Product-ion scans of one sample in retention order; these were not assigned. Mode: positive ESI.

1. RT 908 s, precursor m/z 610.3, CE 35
> 20 %	397.2 / 398.2 / 448.2 / 449.2 / 578.3
5–20 %	195.1 / 196.1 / 236.2 / 365.2 / 366.2 / 368.1 / 369.2 / 436.2 / 437.2 / 577.2 / 592.1
≤ 5 %	174.3 / 224.1 / 237.2 / 337.2 / 561.3 / 593.3

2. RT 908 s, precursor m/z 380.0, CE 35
> 20 %	312.0

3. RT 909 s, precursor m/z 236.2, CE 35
> 20 %	86.2
5–20 %	87.3
≤ 5 %	166.2

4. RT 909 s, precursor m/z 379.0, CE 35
> 20 %	310.0 / 311.0

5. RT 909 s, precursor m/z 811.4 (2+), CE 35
> 20 %	680.2 / 736.7 / 737.4 / 788.5
5–20 %	666.2 / 680.9 / 722.8 / 723.5 / 728.0 / 793.8 / 1065.4 / 1066.5 / 1164.5 / 1165.5 / 1166.5 / 1222.6
≤ 5 %	308.2 / 666.8 / 793.2 / 994.7 / 1221.6 / 1223.5

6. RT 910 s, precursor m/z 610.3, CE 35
> 20 %	397.2 / 398.2 / 448.2 / 449.2 / 578.2
5–20 %	195.1 / 196.3 / 236.2 / 365.1 / 366.2 / 369.2 / 436.3 / 437.2
≤ 5 %	224.1 / 337.1 / 349.0 / 368.2 / 414.2 / 435.3 / 577.2 / 592.3 / 593.2

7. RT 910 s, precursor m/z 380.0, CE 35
> 20 %	311.9

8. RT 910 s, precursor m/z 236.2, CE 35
> 20 %	86.3
5–20 %	87.3

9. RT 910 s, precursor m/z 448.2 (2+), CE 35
> 20 %	389.6 / 403.6 / 643.2 / 806.3
5–20 %	136.3 / 253.2 / 316.2 / 317.2 / 358.2 / 439.1
≤ 5 %	245.2 / 377.1 / 380.7 / 394.7 / 404.3 / 430.3 / 432.2 / 529.1 / 568.3 / 586.2 / 614.6 / 625.2

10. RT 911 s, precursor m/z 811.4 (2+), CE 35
> 20 %	680.5 / 736.4 / 737.0 / 788.5 / 1165.5
5–20 %	666.1 / 667.1 / 679.8 / 722.7 / 723.4 / 728.1 / 793.6 / 1066.5 / 1164.5 / 1166.5 / 1222.6
≤ 5 %	738.0 / 794.4 / 801.9 / 995.4 / 1065.6 / 1221.5

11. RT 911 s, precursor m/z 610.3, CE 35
> 20 %	397.2 / 398.1 / 448.1 / 449.1 / 578.3
5–20 %	195.1 / 196.2 / 236.1 / 365.1 / 366.2 / 369.2 / 436.3 / 437.2 / 577.6 / 592.3
≤ 5 %	237.2 / 368.1 / 434.3 / 435.4 / 561.3 / 593.3

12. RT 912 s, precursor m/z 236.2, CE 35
> 20 %	86.3
5–20 %	87.3
≤ 5 %	166.2

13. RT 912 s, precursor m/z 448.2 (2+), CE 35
> 20 %	389.6 / 403.6 / 439.3 / 643.2 / 806.2
5–20 %	136.2 / 253.1 / 316.3 / 432.1 / 586.2
≤ 5 %	317.2 / 322.1 / 358.1 / 377.2 / 381.1 / 394.7 / 504.8 / 568.3 / 625.3

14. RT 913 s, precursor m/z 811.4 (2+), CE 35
> 20 %	680.2 / 681.0 / 736.8 / 737.4 / 788.5
5–20 %	666.2 / 666.8 / 722.7 / 723.4 / 727.9 / 793.6 / 1066.5 / 1164.6 / 1165.5 / 1166.5 / 1222.6
≤ 5 %	794.4 / 802.0 / 995.4 / 1065.5 / 1221.6 / 1223.6

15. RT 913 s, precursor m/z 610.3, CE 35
> 20 %	397.2 / 398.2 / 448.2 / 449.2 / 578.4
5–20 %	195.1 / 236.2 / 365.1 / 366.2 / 368.2 / 369.2 / 436.2 / 437.2
≤ 5 %	174.1 / 196.2 / 224.2 / 237.3 / 337.2 / 396.6 / 435.2 / 592.1 / 593.3

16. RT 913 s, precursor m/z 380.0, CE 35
> 20 %	311.9

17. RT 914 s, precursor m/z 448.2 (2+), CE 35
> 20 %	389.6 / 403.6 / 439.2 / 643.2 / 806.2
5–20 %	136.3 / 253.2 / 586.1
≤ 5 %	310.1 / 394.7 / 432.1 / 568.2

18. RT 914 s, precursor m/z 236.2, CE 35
> 20 %	86.3
5–20 %	87.3
≤ 5 %	166.2

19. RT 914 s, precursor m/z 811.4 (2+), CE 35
> 20 %	680.2 / 736.9
5–20 %	666.5 / 680.9 / 722.9 / 728.0 / 788.3 / 789.0 / 793.6 / 1066.4 / 1164.5 / 1165.5 / 1166.5 / 1222.6
≤ 5 %	308.2 / 737.9 / 794.4 / 994.5 / 995.4 / 1065.2 / 1221.6 / 1223.5

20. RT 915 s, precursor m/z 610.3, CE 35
> 20 %	397.2 / 398.2 / 448.1 / 449.3 / 578.3
5–20 %	195.1 / 196.3 / 236.2 / 365.2 / 366.1 / 368.1 / 369.2 / 436.2 / 437.2 / 577.4
≤ 5 %	174.1 / 237.2 / 337.3 / 349.3 / 435.3 / 592.2 / 593.3

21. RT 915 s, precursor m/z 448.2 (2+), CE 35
> 20 %	389.7 / 403.5 / 439.1 / 643.2 / 806.2
5–20 %	136.2 / 253.2 / 381.2
≤ 5 %	394.7 / 404.3 / 432.2 / 568.4 / 586.2 / 625.3 / 807.2

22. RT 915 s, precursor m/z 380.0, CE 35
> 20 %	311.9

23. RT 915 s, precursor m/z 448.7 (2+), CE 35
> 20 %	389.8 / 403.7 / 643.2 / 806.2
5–20 %	136.2 / 253.2 / 439.3 / 644.2 / 807.2
≤ 5 %	381.1 / 394.6 / 405.1 / 432.2 / 568.4 / 586.3

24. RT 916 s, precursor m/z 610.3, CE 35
> 20 %	397.2 / 398.2 / 448.2 / 449.2 / 578.2
5–20 %	195.1 / 196.2 / 236.2 / 365.2 / 366.2 / 368.2 / 369.2 / 436.3 / 437.2 / 577.3
≤ 5 %	224.2 / 237.2 / 337.3 / 435.2 / 561.2 / 592.2 / 593.3

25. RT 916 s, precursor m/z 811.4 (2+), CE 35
> 20 %	680.2 / 736.7 / 737.5
5–20 %	666.2 / 681.0 / 722.7 / 788.3 / 789.1 / 793.2 / 793.9 / 1066.4 / 1164.5 / 1165.5 / 1222.6
≤ 5 %	666.9 / 723.4 / 727.8 / 728.5 / 995.4 / 1065.4 / 1166.6 / 1221.5

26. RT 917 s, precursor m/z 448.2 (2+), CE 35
> 20 %	389.6 / 403.6 / 643.2 / 806.3
5–20 %	136.2 / 253.1 / 432.2 / 439.2
≤ 5 %	322.2 / 381.1 / 394.8 / 404.6 / 504.4 / 529.2 / 568.3 / 586.3 / 625.2

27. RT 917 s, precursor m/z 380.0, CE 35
> 20 %	311.9

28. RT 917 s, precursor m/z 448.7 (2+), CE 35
> 20 %	389.8 / 403.7 / 643.2 / 806.3
5–20 %	136.2 / 253.1 / 439.2 / 439.8 / 644.3 / 807.3
≤ 5 %	322.1 / 381.0 / 394.9 / 405.5 / 432.1 / 568.3 / 586.2

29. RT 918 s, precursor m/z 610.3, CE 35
> 20 %	397.2 / 398.2 / 448.1 / 449.2 / 578.2
5–20 %	195.1 / 236.2 / 365.2 / 366.2 / 368.2 / 369.3 / 436.2 / 437.1 / 577.2
≤ 5 %	174.3 / 196.2 / 237.2 / 337.3 / 435.3 / 592.2 / 593.3

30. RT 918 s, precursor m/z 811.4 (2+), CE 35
> 20 %	666.4 / 680.2 / 736.8 / 737.5 / 788.6 / 1165.5
5–20 %	680.9 / 723.0 / 793.6 / 794.4 / 1066.4 / 1164.5 / 1166.7 / 1221.7 / 1222.6
≤ 5 %	308.2 / 456.2 / 727.8 / 728.5 / 995.5 / 1065.4 / 1223.5

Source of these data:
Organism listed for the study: Spinacia oleracea
Mass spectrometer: LTQ-FT (Thermo Fisher Scientific)
Sample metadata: tissue: leaf; cultivar: Kurohaminstarland; organism: Spinacia oleracea
Dataset: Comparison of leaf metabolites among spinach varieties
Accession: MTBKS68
